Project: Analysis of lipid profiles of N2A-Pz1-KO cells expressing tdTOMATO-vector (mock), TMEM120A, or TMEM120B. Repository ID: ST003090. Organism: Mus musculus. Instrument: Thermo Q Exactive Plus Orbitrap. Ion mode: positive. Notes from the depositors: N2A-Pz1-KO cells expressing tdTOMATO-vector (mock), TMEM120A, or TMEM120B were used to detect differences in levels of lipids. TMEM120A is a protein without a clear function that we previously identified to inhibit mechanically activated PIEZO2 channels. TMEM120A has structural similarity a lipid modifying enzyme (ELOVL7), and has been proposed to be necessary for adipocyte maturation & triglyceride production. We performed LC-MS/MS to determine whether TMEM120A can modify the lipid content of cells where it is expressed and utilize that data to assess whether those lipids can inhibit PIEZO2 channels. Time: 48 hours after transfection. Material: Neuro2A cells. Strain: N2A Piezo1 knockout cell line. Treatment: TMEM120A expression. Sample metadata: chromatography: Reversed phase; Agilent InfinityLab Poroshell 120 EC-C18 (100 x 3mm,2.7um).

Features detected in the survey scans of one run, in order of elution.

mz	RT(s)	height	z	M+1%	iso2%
534.3546	575	1.5e5	-	-	-
363.2885	575	1.4e5	-	-	-
552.3837	575	6.4e5	1	17	-
688.4144	575	3.3e5	1	40	-
716.5502	575	2.8e5	1	42	-
627.3498	575	1.6e5	1	35	-
341.2654	575	1.4e5	-	-	-
1047.6365	575	1.3e5	-	-	-
495.3074	575	1.1e5	-	-	-
532.4060	575	1.0e5	-	-	-
403.3158	575	8.8e4	-	-	-
423.2861	575	7.7e4	-	-	-
553.3322	575	7.7e4	-	-	-
353.3042	575	7.6e4	-	-	-
1017.6860	576	4.4e5	1	61	19
306.2995	576	2.4e5	-	-	-
580.4071	576	2.0e5	1	32	-
1006.5926	576	7.9e4	-	-	-
336.3100	576	6.4e5	1	16	-
770.4799	576	2.7e5	1	62	-
1050.7456	576	2.2e5	1	79	-
400.3777	576	1.5e5	-	-	-
330.3359	576	9.2e4	-	-	-
652.3807	576	8.9e4	-	-	-
669.4517	576	8.5e4	-	-	-
526.3650	576	8.1e4	-	-	-
1025.6548	577	1.7e5	1	61	-
609.3382	577	1.5e5	-	-	-
609.4589	577	1.3e5	-	-	-
557.3264	577	1.2e5	-	-	-
678.4326	577	1.2e5	-	-	-
567.3543	577	7.9e4	-	-	-
636.4223	577	4.4e5	-	-	-
552.3287	577	3.1e5	-	-	-
636.2946	577	1.4e5	1	66	-
623.4744	577	1.1e5	-	-	-
485.5028	577	8.0e4	-	-	-
353.3236	577	8.0e4	-	-	-
522.7350	577	7.6e4	-	-	-
1065.6836	578	3.4e5	1	62	26
